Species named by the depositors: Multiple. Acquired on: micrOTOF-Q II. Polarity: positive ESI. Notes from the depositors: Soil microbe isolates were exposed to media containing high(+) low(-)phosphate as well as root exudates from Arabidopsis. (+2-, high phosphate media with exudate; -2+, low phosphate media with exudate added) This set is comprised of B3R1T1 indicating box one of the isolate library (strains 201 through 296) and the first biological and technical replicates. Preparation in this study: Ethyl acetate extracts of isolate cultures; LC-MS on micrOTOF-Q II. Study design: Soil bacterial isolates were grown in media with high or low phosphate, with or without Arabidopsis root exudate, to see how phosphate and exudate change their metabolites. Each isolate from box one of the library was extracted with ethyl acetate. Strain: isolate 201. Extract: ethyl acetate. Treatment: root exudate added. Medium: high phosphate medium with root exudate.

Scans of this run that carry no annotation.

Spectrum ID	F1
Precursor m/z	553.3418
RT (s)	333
# ProductMz, Int.
497.2766, 100
498.2776, 27
441.2139, 14
551.6282, 7
499.2833, 6
311.2909, 6
270.2745, 5
550.6260, 4
442.2244, 4
551.3907, 3

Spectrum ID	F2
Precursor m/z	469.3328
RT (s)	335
# ProductMz, Int.
467.3849, 100
466.3921, 11
329.1788, 8
453.3672, 7
368.3459, 5
373.2681, 5
431.3390, 5
429.3126, 4
465.3578, 4
451.3550, 4
261.1613, 4
467.1047, 3

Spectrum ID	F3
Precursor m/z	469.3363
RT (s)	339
# ProductMz, Int.
467.3768, 100
469.3395, 38
465.3637, 7
329.1655, 7
427.3452, 6
330.1633, 5
466.4253, 5
429.3696, 4

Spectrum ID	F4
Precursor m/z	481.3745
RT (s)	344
# ProductMz, Int.
481.3680, 100
263.1993, 26
313.1815, 13
314.1866, 3
479.3773, 3
264.1999, 2
312.1689, 2

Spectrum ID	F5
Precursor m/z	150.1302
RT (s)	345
# ProductMz, Int.
150.1279, 100
135.1038, 48
136.1099, 9
134.0961, 7
120.0776, 3
121.0855, 2

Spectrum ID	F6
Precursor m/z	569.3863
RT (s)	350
# ProductMz, Int.
569.3890, 100
567.4537, 3
401.2005, 2
226.9540, 2
283.2664, 2
529.3380, 2
322.8760, 1
329.1818, 1
566.6169, 1
567.3015, 1
150.1290, 1
436.4946, 1
124.1072, 1
161.0121, 1

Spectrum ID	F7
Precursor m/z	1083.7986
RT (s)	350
# ProductMz, Int.
553.3897, 100
313.1845, 96
554.3984, 38
314.1884, 19
555.3956, 9
263.1966, 7
724.8178, 4
151.1304, 3

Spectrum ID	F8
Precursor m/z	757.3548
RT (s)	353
# ProductMz, Int.
647.4467, 100
535.3286, 33
648.4577, 23
313.1881, 22
423.1957, 20
661.6108, 11
517.3015, 10
717.4332, 10
405.1937, 8
371.1854, 7

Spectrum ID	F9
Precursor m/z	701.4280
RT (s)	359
# ProductMz, Int.
589.3029, 100
645.3640, 37
590.3054, 28
646.3650, 23
671.3821, 21
226.9518, 17
672.3870, 12
158.9591, 12
591.3047, 11
618.3668, 8
613.3217, 7
617.3793, 7
607.3145, 6
701.4370, 6

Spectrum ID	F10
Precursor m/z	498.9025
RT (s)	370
# ProductMz, Int.
260.1646, 100
261.1676, 26
226.9539, 20
496.4172, 19
497.3922, 15
158.9619, 10
288.1970, 9
495.3980, 7
300.8827, 6
480.4494, 5
313.7554, 4
495.5724, 4
455.3641, 4
260.0786, 3

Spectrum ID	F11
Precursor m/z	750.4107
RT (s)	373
# ProductMz, Int.
709.3787, 100
710.3807, 52
711.3792, 48
693.3497, 23
695.3475, 14
712.3773, 10
694.3510, 9
696.3417, 8
653.3153, 4
521.2091, 3
654.3223, 3

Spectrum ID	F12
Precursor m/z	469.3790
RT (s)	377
# ProductMz, Int.
469.3808, 100
287.1745, 27
467.3895, 16
466.4135, 6

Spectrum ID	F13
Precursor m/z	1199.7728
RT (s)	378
# ProductMz, Int.
1197.7576, 100
1199.7650, 74
1195.7379, 21
259.1703, 13
921.5836, 12
919.5650, 12
1196.7295, 12
922.5775, 10
920.5743, 9
898.6208, 7
897.5833, 7
226.9494, 5
301.1795, 5
260.1759, 5

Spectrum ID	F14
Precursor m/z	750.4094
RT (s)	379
# ProductMz, Int.
709.3736, 100
164.1433, 68
710.3738, 62
711.3809, 45
693.3422, 32
712.3795, 17
695.3394, 14
694.3452, 12
653.3065, 12
165.1513, 10
631.4243, 9
216.9218, 8
490.1725, 8
161.1008, 7

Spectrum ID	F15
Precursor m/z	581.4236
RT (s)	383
# ProductMz, Int.
341.2135, 100
313.1825, 93
581.4191, 74
342.2150, 29
314.1888, 25
343.2118, 12
291.2308, 8
263.2012, 8
315.1817, 5
312.1827, 4
312.8830, 4
136.1154, 3

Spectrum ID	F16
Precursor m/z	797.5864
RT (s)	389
# ProductMz, Int.
797.5853, 100
219.1724, 9
345.8487, 9
320.8589, 9
795.5341, 9
346.8502, 7
794.1154, 6

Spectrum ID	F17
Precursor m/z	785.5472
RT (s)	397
# ProductMz, Int.
785.5544, 100
379.9105, 14
242.9250, 12
624.8223, 10
602.8541, 10
774.1109, 9
770.0193, 8
142.0627, 7
399.8734, 7
698.2086, 7
783.2232, 7
783.8527, 7
783.5221, 6
782.8762, 6

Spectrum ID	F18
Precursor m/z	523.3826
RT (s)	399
# ProductMz, Int.
523.3786, 100
521.3893, 3
302.2033, 3
481.3654, 3
479.3399, 3
485.3730, 2

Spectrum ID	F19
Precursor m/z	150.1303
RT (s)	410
# ProductMz, Int.
150.1281, 100
135.1044, 58
134.0961, 10
136.1057, 3
120.0788, 3

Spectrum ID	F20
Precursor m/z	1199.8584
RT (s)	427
# ProductMz, Int.
537.3953, 100
685.4346, 37
538.3965, 28
686.4359, 15
539.3951, 7
687.4390, 3

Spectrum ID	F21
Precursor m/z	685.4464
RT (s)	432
# ProductMz, Int.
685.4333, 100

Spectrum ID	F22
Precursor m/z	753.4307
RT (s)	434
# ProductMz, Int.
685.4299, 100
686.4311, 62
687.4374, 11
711.3826, 5

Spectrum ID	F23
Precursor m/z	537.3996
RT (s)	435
# ProductMz, Int.
537.3936, 100
535.4089, 3
369.2073, 3
500.1152, 2
158.9662, 2
503.3135, 2
495.2637, 2
298.9122, 1
496.3909, 1

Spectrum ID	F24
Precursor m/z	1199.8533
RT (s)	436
# ProductMz, Int.
537.3915, 100
685.4362, 60
538.3952, 39
686.4362, 18
687.4190, 6
539.3885, 5
226.9568, 4
430.9073, 4

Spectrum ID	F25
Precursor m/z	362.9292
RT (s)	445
# ProductMz, Int.
158.9648, 100

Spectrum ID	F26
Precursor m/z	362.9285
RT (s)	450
# ProductMz, Int.
158.9622, 100

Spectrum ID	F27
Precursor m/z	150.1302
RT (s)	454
# ProductMz, Int.
150.1280, 100
135.1053, 54
134.0960, 7
136.1093, 5

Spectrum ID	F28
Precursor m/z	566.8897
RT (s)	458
# ProductMz, Int.
226.9538, 100
158.9621, 74
523.3947, 37
362.9232, 19
564.4797, 14
525.4070, 13
563.4614, 13
522.3940, 13
524.3759, 13
322.8666, 12

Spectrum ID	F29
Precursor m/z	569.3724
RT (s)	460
# ProductMz, Int.
569.3660, 100
158.9668, 13
226.9542, 13
567.2868, 2

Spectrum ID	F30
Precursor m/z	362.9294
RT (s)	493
# ProductMz, Int.
158.9599, 100
226.9438, 30

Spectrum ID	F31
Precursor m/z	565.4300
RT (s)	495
# ProductMz, Int.
565.4233, 100
226.9533, 9
158.9628, 7
369.2035, 3
533.2946, 1
525.4099, 1
397.2414, 1
563.4088, 1

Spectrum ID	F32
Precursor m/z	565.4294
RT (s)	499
# ProductMz, Int.
565.4284, 100
226.9537, 21
158.9654, 21
362.9206, 3
563.3463, 3
563.4690, 2

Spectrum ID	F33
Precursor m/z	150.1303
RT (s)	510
# ProductMz, Int.
150.1280, 100
135.1037, 66
134.0960, 9
136.1050, 5

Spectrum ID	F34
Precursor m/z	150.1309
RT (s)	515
# ProductMz, Int.
150.1285, 100
135.1046, 56
134.0972, 8
136.1082, 5
120.0799, 3

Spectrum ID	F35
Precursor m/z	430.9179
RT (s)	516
# ProductMz, Int.
158.9637, 100
226.9522, 20
428.2282, 14
428.7252, 13
362.2555, 8

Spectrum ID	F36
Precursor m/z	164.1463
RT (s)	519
# ProductMz, Int.
135.1037, 100
149.1196, 94
134.0970, 59
148.1092, 39
141.0452, 25
150.1159, 21

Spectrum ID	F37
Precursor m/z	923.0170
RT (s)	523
# ProductMz, Int.
789.9909, 100
923.0150, 81
677.9814, 62
321.9323, 29
339.9432, 19
678.9644, 16
341.9338, 15
565.9629, 14
453.9341, 13
454.9268, 13
319.9326, 13
247.9348, 13
433.9448, 13
545.9592, 12

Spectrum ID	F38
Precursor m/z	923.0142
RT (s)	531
# ProductMz, Int.
789.9886, 100
923.0095, 64
677.9733, 52
565.9655, 35
321.9311, 34
657.9620, 21
453.9417, 20
431.9497, 18
451.9563, 14
433.9384, 14
545.9484, 13
319.9383, 12
563.9594, 12
790.9919, 11

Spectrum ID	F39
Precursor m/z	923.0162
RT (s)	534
# ProductMz, Int.
923.0193, 100
789.9952, 66
677.9805, 60
321.9330, 37
565.9619, 35
453.9457, 27
678.9819, 23
790.9987, 20
454.9462, 18
545.9476, 17
543.9545, 15
433.9477, 15
657.9958, 12
675.9666, 12

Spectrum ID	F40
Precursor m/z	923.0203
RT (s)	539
# ProductMz, Int.
789.9916, 100
923.0166, 95
677.9772, 80
321.9362, 49
565.9622, 38
678.9841, 35
545.9581, 34
563.9781, 18
341.9390, 17
342.9268, 17
319.9337, 16
791.0073, 16
453.9452, 14
657.9669, 14

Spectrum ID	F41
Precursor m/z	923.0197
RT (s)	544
# ProductMz, Int.
789.9953, 100
923.0131, 70
677.9814, 58
565.9606, 46
321.9322, 23
453.9574, 22
341.9350, 20
319.9442, 16
250.9140, 14
433.9393, 13
249.9255, 13
657.9764, 13
678.9805, 13
545.9665, 12

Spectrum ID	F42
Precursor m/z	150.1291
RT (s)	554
# ProductMz, Int.
150.1284, 100
135.1046, 34
134.0946, 22
136.1107, 6

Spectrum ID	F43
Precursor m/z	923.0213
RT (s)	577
# ProductMz, Int.
789.9823, 100
677.9762, 99
923.0105, 87
565.9576, 46
321.9282, 28
454.9353, 23
453.9433, 22
433.9415, 21
657.9598, 20
790.9977, 19
545.9596, 19
299.9276, 18
678.9702, 14
566.9451, 13

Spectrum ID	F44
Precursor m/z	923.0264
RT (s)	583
# ProductMz, Int.
789.9906, 100
923.0137, 80
677.9745, 62
565.9658, 36
453.9464, 25
545.9603, 23
321.9296, 21
790.9932, 21
678.9781, 18
341.9345, 13
657.9737, 13
299.9302, 11
229.9162, 11
566.9515, 10

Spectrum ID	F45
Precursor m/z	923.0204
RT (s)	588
# ProductMz, Int.
677.9785, 100
789.9874, 97
565.9617, 54
321.9302, 38
453.9446, 28
790.9960, 28
433.9428, 26
657.9742, 21
319.9264, 19
545.9631, 19
678.9716, 17
675.9804, 16
341.9340, 15
247.9333, 15

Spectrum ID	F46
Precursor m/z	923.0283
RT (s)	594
# ProductMz, Int.
789.9813, 100
677.9750, 77
565.9648, 59
321.9232, 44
453.9508, 27
433.9421, 24
319.9376, 20
678.9667, 14
563.9680, 14
657.9654, 14
543.9587, 12
675.9749, 11
790.9936, 11
545.9575, 10

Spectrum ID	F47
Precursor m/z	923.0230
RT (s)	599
# ProductMz, Int.
789.9965, 100
923.0259, 67
677.9846, 63
321.9350, 33
565.9637, 30
790.9960, 17
678.9822, 16
657.9694, 15
563.9755, 14
341.9334, 14
453.9495, 12
545.9606, 12
433.9497, 12
451.9676, 11
